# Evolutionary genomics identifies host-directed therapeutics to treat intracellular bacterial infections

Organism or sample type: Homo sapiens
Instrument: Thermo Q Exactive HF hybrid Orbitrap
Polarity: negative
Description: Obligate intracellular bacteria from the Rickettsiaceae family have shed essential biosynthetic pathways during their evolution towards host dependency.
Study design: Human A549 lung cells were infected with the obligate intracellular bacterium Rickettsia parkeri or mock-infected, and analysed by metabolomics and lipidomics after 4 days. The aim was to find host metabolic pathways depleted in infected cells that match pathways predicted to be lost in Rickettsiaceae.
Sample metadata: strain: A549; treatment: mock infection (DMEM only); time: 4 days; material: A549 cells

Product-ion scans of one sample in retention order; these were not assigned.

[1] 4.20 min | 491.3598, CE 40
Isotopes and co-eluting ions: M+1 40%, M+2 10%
**HIGH** 94.9162, 145.1651, 215.9076, 301.7750, 301.8096, 410.0214

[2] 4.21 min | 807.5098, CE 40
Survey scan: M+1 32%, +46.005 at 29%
**HIGH** 78.9577, 152.9956, 281.2486, 301.7967, 807.5063
**MID** 227.2027, 241.0125, 267.2343, 269.2485, 720.4680

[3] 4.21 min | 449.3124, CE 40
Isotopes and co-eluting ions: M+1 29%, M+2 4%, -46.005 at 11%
**HIGH** 301.8003
**MID** 59.0779, 217.8241, 309.8710, 370.2242, 386.2050

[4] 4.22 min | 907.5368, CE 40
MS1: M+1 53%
**HIGH** 78.9578, 281.2484, 907.5355
**MID** 96.9681, 152.9945, 241.0125
**LOW** 78.9624, 301.7792, 301.8110, 541.2938

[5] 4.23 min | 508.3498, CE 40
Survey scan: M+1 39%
**HIGH** 61.9870
**MID** 59.0128, 236.1204, 236.1470, 301.7920, 331.7452

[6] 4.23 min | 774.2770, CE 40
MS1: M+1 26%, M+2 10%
**HIGH** 339.3270, 664.3085
**MID** 279.2331, 280.2372, 281.2482, 282.2521
**LOW** 61.9871, 283.2534, 301.7831, 679.6938

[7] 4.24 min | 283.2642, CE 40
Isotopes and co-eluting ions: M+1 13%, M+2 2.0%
**HIGH** 283.2640
**LOW** 264.2645

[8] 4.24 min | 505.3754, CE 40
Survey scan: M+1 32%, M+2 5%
**HIGH** 59.0125
**LOW** 301.7872, 331.2694, 445.3525

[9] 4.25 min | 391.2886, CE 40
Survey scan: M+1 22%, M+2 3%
**HIGH** 59.0125
**LOW** 301.7726

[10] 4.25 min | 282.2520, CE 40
**HIGH** 282.2520
**LOW** 93.4886

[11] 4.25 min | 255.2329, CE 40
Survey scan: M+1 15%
**HIGH** 255.2327
**LOW** 63.8069

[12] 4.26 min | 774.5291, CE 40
**HIGH** 339.3269, 664.3101
**MID** 280.2361, 281.2448, 282.2531, 311.9742, 774.5266
**LOW** 61.9872, 279.2336, 283.2550

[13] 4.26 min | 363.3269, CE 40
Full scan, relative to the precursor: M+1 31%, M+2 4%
**HIGH** 363.3269
**LOW** 96.0552, 234.0846, 240.7664, 301.7872

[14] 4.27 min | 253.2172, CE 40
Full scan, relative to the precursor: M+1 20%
**HIGH** 253.2173
**LOW** 92.9824

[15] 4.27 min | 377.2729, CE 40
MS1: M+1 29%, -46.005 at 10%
**HIGH** 54.2066, 73.1927, 117.8487, 134.3655, 150.6305, 282.1370, 301.7925

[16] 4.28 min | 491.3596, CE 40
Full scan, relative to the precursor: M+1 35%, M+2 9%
**HIGH** 172.1144, 246.0599, 301.7673, 301.8090
**MID** 239.8738, 329.7177

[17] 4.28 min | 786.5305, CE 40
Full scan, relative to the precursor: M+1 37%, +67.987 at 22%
**HIGH** 59.0127, 225.1859, 251.2009, 253.2180, 712.4867
**MID** 78.9582, 279.2380, 301.8055, 534.0982, 575.3201

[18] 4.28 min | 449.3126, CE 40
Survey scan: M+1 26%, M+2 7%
**HIGH** 301.7743
**MID** 131.0463, 176.1428, 195.1292

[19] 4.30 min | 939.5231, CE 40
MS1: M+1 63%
**HIGH** 78.9579, 301.7910, 857.5109
**MID** 90.9825, 183.2082, 255.2316, 605.3099, 759.5922, 778.8641, 906.1996

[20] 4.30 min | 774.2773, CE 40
**HIGH** 281.2459, 282.2529, 301.7829, 311.9756
**MID** 61.9873, 279.2317, 280.2350, 339.3257, 698.4916

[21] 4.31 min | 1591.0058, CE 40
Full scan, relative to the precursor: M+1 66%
**HIGH** 255.2333, 857.5196
**MID** 152.9954, 241.0123
**LOW** 223.0005, 253.2185, 303.2330, 645.4551, 834.5254, 835.5327

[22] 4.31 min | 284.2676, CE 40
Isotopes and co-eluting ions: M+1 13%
**HIGH** 284.2675
**LOW** 53.8913, 62.9061, 80.1199, 118.9327, 161.3685, 226.4314

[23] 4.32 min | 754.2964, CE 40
**HIGH** 68.9945, 78.9578, 112.9842, 118.9916
**MID** 59.0126, 152.9948, 162.9815, 255.2331, 264.3250, 301.7957

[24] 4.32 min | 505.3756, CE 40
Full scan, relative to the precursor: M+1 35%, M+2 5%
**HIGH** 59.0125
**LOW** 301.7951, 445.3530

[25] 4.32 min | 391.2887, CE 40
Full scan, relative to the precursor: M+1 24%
**HIGH** 59.0126
**LOW** 200.9454, 255.2301, 283.1864, 301.7999

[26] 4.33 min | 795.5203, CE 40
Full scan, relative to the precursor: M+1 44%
**HIGH** 78.9578, 255.2330, 279.2341, 281.2499, 303.2321, 329.2487, 795.5225
**MID** 301.7764, 301.8119, 656.6309

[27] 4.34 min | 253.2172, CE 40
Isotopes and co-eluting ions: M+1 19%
**HIGH** 253.2171
**LOW** 109.1051

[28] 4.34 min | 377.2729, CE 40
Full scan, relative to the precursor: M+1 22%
**HIGH** 301.7761, 337.0215
**MID** 56.3265, 64.6864, 66.0170, 109.2793

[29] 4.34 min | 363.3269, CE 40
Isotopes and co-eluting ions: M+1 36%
**HIGH** 363.3269
**LOW** 53.0839, 57.0048, 301.7793

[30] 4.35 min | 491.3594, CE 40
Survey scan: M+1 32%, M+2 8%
**HIGH** 58.8396, 301.7800, 301.8161

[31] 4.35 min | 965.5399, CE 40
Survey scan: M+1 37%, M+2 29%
**HIGH** 78.9579, 281.2487, 883.5353
**MID** 69.8842, 94.9086, 241.0134, 301.7728, 301.8040

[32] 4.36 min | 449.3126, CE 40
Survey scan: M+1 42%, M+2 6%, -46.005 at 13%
**HIGH** 301.7917
**MID** 62.4470, 138.2616

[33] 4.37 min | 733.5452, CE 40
**HIGH** 78.9578, 152.9949, 255.2330, 256.2363, 646.4547
**MID** 168.0424, 253.2178, 391.2253, 392.2291, 659.5144

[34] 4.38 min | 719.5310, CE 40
**HIGH** 78.9578, 281.2482, 659.5132
**MID** 152.9952, 168.0424, 227.2004, 253.2173, 255.2327
**LOW** 69.9210, 301.7992

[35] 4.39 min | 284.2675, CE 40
**HIGH** 284.2674
**LOW** 85.9969, 102.4963, 109.6217, 116.3662, 124.8169, 132.4829, 138.0166, 199.2930

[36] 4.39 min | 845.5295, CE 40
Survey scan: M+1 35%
**HIGH** 78.9580, 255.2330, 301.7944, 305.2470, 307.2644, 845.5251
**MID** 193.0449, 241.0099, 327.2371, 738.0403

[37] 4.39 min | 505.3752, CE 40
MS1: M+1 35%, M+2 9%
**HIGH** 59.0125
**LOW** 445.3546

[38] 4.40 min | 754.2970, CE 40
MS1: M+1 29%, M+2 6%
**HIGH** 118.9913, 162.9813
**LOW** 68.9945, 78.9578, 168.9883, 301.8001, 312.2895, 371.3717

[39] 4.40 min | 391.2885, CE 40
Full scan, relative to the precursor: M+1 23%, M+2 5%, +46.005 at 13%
**HIGH** 59.0125
**LOW** 106.9979, 113.0679, 155.8315, 176.2104, 232.7713, 242.0316, 301.7792, 374.9550

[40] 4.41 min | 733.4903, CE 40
**HIGH** 78.9578, 168.0423, 659.5135
**LOW** 59.0126, 96.9683, 152.9951, 255.2326, 256.2373, 646.4552

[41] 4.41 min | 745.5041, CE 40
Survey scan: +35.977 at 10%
**HIGH** 253.2169, 281.2483, 745.5031
**MID** 78.9579, 152.9951
**LOW** 52.9000, 190.9904, 301.7947, 372.2284, 374.2481

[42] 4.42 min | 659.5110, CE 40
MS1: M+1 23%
**HIGH** 78.9578, 659.5135
**MID** 168.0422
**LOW** 96.9687, 301.7890

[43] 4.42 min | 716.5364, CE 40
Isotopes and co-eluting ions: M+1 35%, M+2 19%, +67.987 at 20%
**HIGH** 78.9578, 168.0421, 659.5143
**LOW** 105.1451, 301.8010, 455.6565

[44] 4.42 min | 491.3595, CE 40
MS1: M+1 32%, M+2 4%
**HIGH** 153.1874, 240.0073, 300.1990, 301.7991, 474.6827

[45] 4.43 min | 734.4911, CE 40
**HIGH** 78.9579, 660.5168
**MID** 168.0422
**LOW** 59.0126, 96.9686, 169.0462, 647.4551, 659.5163

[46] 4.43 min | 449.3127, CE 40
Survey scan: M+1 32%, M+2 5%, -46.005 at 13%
**HIGH** 56.9093, 169.8858, 187.1348, 301.7778, 301.8104

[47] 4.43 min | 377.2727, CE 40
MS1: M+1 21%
**HIGH** 301.7818
**MID** 156.9301, 166.9598, 313.7538, 353.7212

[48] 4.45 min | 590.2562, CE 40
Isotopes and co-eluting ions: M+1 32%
**HIGH** 105.9956, 283.2640
**MID** 301.7704, 301.8128, 393.3747
**LOW** 78.9579, 278.0520

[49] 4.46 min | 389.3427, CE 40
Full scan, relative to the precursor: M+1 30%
**HIGH** 389.3428
**MID** 59.0126, 301.7746
**LOW** 53.9524, 89.0034, 94.1037, 212.2638, 321.1399, 331.2240

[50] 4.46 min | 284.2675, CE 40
**HIGH** 284.2677
**LOW** 135.1564, 154.1209, 196.0771

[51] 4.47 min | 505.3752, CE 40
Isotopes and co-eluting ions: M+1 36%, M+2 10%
**HIGH** 59.0126
**LOW** 301.8057, 331.2648, 445.3521

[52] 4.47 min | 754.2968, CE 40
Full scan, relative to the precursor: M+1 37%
**HIGH** 168.9885, 312.2902
**MID** 212.9797
**LOW** 59.0126, 78.9581, 87.0722, 118.9922, 152.9952, 301.7809, 698.4417

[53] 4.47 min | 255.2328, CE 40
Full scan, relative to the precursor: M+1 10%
**HIGH** 255.2326
**LOW** 63.8069

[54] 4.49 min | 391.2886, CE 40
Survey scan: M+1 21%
**HIGH** 59.0126
**LOW** 104.8682, 281.1632, 301.7745, 301.8142, 331.2639

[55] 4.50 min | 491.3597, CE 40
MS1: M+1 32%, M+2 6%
**HIGH** 87.9207, 220.1398, 301.7837, 478.1914

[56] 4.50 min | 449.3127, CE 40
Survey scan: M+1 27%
**HIGH** 301.7943
**MID** 50.7238, 57.4883, 61.3212, 127.6233, 214.1103, 348.1755

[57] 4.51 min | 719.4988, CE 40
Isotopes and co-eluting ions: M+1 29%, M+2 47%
**HIGH** 78.9579, 227.2011, 253.2173, 255.2330
**MID** 152.9941, 237.1146, 301.8008, 659.4937, 662.4788
**LOW** 396.4677

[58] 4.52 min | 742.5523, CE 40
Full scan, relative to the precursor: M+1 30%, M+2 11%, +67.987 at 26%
**HIGH** 78.9577, 685.5270
**MID** 168.0425, 301.7807
**LOW** 60.0093, 106.0381, 128.8859, 255.8565, 377.2401, 462.6514

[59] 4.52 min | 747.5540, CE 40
**HIGH** 255.2330, 281.2487
**LOW** 78.9578, 152.9945, 253.2182, 283.2639, 687.5408

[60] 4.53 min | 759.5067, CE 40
**HIGH** 78.9579, 685.5291
**MID** 168.0421
**LOW** 59.0126, 152.9948, 281.2490, 672.4658

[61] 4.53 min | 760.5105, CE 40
**HIGH** 78.9579, 686.5325
**MID** 168.0422
**LOW** 59.0126, 122.9838, 152.9951, 169.0455, 301.7801, 673.4713, 685.5286

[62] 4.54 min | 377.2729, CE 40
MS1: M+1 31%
**HIGH** 69.0894, 168.8106, 301.7864, 303.8372, 303.8785, 312.1339

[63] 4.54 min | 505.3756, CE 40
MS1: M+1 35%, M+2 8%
**HIGH** 59.0126
**LOW** 301.7852, 331.2671, 445.3528

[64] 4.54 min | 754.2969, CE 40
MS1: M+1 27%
**HIGH** 312.2906
**LOW** 55.9425, 78.9581, 192.9459, 218.9865, 281.0616, 301.8093, 651.5738, 667.5195

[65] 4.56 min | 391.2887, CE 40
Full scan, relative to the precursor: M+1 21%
**HIGH** 59.0125
**MID** 301.7964
**LOW** 82.9370, 147.9852, 187.9285, 286.8645, 309.9067, 333.4109, 343.9053

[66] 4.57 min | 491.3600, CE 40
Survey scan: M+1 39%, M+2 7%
**HIGH** 84.0515, 139.0199, 215.8905, 301.7714, 301.8096, 350.2276, 472.3603

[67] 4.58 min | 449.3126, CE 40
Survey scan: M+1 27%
**HIGH** 301.8039
**MID** 56.6540, 66.8941, 93.4198, 128.8705, 147.2905

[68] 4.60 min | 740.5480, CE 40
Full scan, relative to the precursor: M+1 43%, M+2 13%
**HIGH** 241.2170, 288.2926, 740.5478
**MID** 78.9579, 152.9948, 301.7895
**LOW** 171.0061, 191.1998, 288.3297, 500.2568

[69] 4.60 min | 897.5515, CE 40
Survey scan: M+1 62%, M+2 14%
**HIGH** 78.9580, 295.2643, 897.5557
**MID** 62.9327, 96.9686, 152.9948, 241.0119, 301.7854, 309.7632

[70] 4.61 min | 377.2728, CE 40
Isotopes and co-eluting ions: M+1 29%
**HIGH** 163.8457, 196.0678, 224.2275, 301.8075

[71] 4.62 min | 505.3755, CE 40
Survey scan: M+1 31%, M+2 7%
**HIGH** 59.0125
**LOW** 116.0331, 301.8037, 445.3542

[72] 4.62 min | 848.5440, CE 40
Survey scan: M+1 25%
**HIGH** 78.9575, 253.2168, 301.7928, 327.2332, 848.5386
**MID** 140.9759, 310.2834, 388.7285, 448.5382, 732.7019

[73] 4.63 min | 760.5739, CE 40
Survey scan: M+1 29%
**HIGH** 78.9578, 686.5351
**MID** 168.0419, 281.2496
**LOW** 152.9953, 299.2599, 301.7897, 419.2415, 659.4579, 685.5326

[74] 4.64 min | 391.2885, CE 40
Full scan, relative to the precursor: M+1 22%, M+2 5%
**HIGH** 59.0125
**MID** 301.7912
**LOW** 52.0208, 66.9473, 84.8828, 192.8367, 307.7634

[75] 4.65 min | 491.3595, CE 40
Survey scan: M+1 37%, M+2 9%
**HIGH** 65.9683, 195.8795, 199.0857, 221.1872, 301.7674, 301.8101

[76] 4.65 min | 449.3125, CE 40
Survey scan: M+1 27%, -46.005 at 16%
**HIGH** 89.8977, 153.1684, 301.7692, 301.8087, 436.9823

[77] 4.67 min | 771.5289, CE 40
**HIGH** 253.2173, 714.5078
**MID** 78.9580, 279.2328, 281.2480, 301.8010, 762.4739, 771.5245
**LOW** 69.0031, 301.7645

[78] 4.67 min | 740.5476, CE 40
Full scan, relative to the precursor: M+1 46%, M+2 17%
**HIGH** 241.2172, 288.2924, 740.5471
**MID** 78.9581, 152.9949, 301.8007
**LOW** 56.8938, 436.0372

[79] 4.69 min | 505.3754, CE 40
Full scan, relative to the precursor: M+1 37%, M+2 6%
**HIGH** 59.0126
**LOW** 445.3574

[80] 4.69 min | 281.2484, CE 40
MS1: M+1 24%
**HIGH** 281.2484
**LOW** 114.8847

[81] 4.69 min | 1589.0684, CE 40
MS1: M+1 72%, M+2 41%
**HIGH** 859.5355, 885.5504
**MID** 152.9950, 241.0117, 281.2497, 283.2652, 305.2493
**LOW** 223.0015, 255.2322, 277.2173

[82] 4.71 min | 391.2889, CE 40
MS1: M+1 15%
**HIGH** 59.0126
**MID** 301.7812
**LOW** 96.0989, 115.0979, 331.2716, 353.2945

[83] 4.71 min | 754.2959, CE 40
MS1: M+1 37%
**HIGH** 312.2907
**MID** 189.0174, 484.3073
**LOW** 66.9982, 85.0088, 145.0264, 266.1653, 301.7892, 379.7903, 727.5117

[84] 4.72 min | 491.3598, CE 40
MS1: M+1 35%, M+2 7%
**HIGH** 56.0520, 301.7902, 357.6958, 463.7494

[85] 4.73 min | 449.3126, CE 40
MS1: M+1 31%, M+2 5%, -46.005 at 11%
**HIGH** 180.1123, 301.7769, 301.8138, 425.4843

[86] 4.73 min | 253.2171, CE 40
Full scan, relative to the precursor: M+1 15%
**HIGH** 253.2173
**LOW** 218.0766

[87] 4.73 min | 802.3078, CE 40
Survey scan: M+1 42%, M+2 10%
**HIGH** 367.3572, 692.3406
**MID** 311.9752
**LOW** 86.0185, 193.0166, 301.7857, 307.2668, 309.2718, 497.2867, 630.1717

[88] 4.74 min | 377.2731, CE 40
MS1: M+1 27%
**HIGH** 55.6876, 58.0327, 70.1645, 71.5558, 75.8649, 89.6961, 102.3550, 150.4861, 301.7872

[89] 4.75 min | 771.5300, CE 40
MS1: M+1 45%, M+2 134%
**HIGH** 253.2172, 714.5064
**MID** 78.9579, 301.7682, 301.8082
**LOW** 222.8539, 231.1102, 279.2344, 281.2493, 328.3607

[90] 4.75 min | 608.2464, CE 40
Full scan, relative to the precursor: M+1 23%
**HIGH** 283.2643, 608.2470
**LOW** 69.8955, 75.9847, 84.8768, 301.7678, 301.8101, 405.1340, 435.8376, 451.0238

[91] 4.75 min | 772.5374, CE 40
**HIGH** 78.9580, 152.9954, 253.2175, 254.2218, 715.5164
**MID** 183.1207, 248.7564, 277.2174, 281.2497, 301.7918

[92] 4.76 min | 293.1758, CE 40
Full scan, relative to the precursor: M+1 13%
**HIGH** 193.1588, 220.1466, 221.1544, 236.1051, 293.1765
**MID** 96.9590, 136.0883, 192.1145, 249.1865
**LOW** 71.0126

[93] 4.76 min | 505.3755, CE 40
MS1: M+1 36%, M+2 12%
**HIGH** 59.0126
**LOW** 301.7953, 331.2690, 445.3545

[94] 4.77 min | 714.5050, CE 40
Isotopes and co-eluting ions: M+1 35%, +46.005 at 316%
**HIGH** 253.2172
**MID** 714.5037
**LOW** 78.9578, 168.0419, 224.0695, 251.2024, 253.1864, 253.2481, 279.2324, 478.2954

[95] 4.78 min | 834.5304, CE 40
**HIGH** 78.9579, 152.9949, 283.2646, 301.7953, 419.2570, 747.4974
**MID** 437.2695
**LOW** 210.2513, 787.9109, 825.0839

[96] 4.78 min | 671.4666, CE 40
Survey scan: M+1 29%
**HIGH** 78.9577, 152.9940, 253.2181, 255.2337, 281.2481, 301.8083, 417.2383, 671.4694
**MID** 301.7693, 389.2098

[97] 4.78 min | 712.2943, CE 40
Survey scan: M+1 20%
**HIGH** 55.6229, 56.3604, 62.8218, 71.1567, 73.3793, 74.5590, 159.7330, 301.7960, 392.8562, 551.5804

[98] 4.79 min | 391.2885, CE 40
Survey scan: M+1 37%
**HIGH** 59.0125
**LOW** 86.0205, 197.8992, 301.7753

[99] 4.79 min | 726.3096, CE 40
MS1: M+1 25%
**HIGH** 59.0125
**MID** 301.7755
**LOW** 77.9864, 79.0775, 92.0681, 110.9331, 132.0435, 156.1054, 172.8157

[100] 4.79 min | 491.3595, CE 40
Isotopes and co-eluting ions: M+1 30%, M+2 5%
**HIGH** 52.0402, 131.8331, 301.7769, 301.8102, 439.9308

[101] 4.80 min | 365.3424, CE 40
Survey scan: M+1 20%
**HIGH** 365.3422
**LOW** 70.9791, 115.8825, 140.0462, 149.9077, 357.6679

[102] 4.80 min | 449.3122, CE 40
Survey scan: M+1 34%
**HIGH** 119.5674, 187.6565, 280.8260, 431.9504

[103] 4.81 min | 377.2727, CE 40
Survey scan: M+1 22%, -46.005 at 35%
**HIGH** 88.7363, 107.2188, 111.0528, 126.1643, 191.6430, 371.0656

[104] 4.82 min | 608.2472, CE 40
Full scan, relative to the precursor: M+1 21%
**HIGH** 283.2644, 608.2462
**MID** 301.7875
**LOW** 222.2818

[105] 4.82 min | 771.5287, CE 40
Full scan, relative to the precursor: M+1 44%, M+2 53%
**HIGH** 253.2170, 301.7719, 301.8139, 305.2495, 714.5031
**MID** 78.9582, 255.2313, 298.1605, 351.3839, 474.1339

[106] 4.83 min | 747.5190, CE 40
**HIGH** 78.9577, 255.2327, 281.2487, 747.5175
**MID** 152.9950
**LOW** 130.9688, 168.0421, 301.7935, 335.3954, 687.5417

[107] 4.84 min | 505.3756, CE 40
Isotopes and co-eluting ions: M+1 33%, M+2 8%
**HIGH** 59.0125
**LOW** 301.8040, 331.2691, 445.3554

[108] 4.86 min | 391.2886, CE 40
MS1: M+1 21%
**HIGH** 59.0126, 301.7920
**LOW** 98.0169, 213.8963, 335.3405

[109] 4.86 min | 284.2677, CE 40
**HIGH** 284.2675
**LOW** 78.9172, 78.9851, 152.8374, 210.2282

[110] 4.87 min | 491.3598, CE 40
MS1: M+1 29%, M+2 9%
**HIGH** 53.9912, 72.0127, 162.8837, 215.8838, 258.0215, 264.8098, 301.7904, 458.8643

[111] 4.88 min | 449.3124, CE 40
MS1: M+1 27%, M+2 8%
**HIGH** 71.9483, 244.8718, 301.7811, 319.8430

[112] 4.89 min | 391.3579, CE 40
**HIGH** 59.0125, 391.3583
**LOW** 67.9781, 86.0138, 266.7645, 301.7991

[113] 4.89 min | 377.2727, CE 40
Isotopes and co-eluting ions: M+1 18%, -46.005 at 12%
**HIGH** 50.8634, 60.3971, 68.4056, 103.1580, 120.1860, 123.3731, 166.9161, 182.3509, 204.3948, 301.7835

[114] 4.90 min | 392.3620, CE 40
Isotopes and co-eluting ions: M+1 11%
**HIGH** 59.0125, 392.3617
**MID** 301.7700, 301.8119
**LOW** 62.9733, 119.0451, 189.2117, 227.0138, 231.0463

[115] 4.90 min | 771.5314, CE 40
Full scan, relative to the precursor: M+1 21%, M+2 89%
**HIGH** 59.0129, 233.0227, 244.7411, 253.2178, 301.7996, 324.8808, 585.9467, 674.0258, 714.5148, 759.1489

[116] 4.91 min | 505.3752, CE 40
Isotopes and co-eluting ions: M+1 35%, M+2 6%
**HIGH** 59.0125
**LOW** 301.7917, 331.2668, 445.3526

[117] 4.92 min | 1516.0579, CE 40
**HIGH** 152.9948, 281.2494, 283.2643, 284.2683, 673.4837, 674.4851, 760.5157, 761.5228
**MID** 253.2177, 419.2585

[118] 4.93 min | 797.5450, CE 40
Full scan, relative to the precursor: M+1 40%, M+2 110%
**HIGH** 252.2787, 253.2186, 267.0114, 279.2332, 293.0044, 301.7807, 435.6646, 446.5022, 525.6173, 630.2495
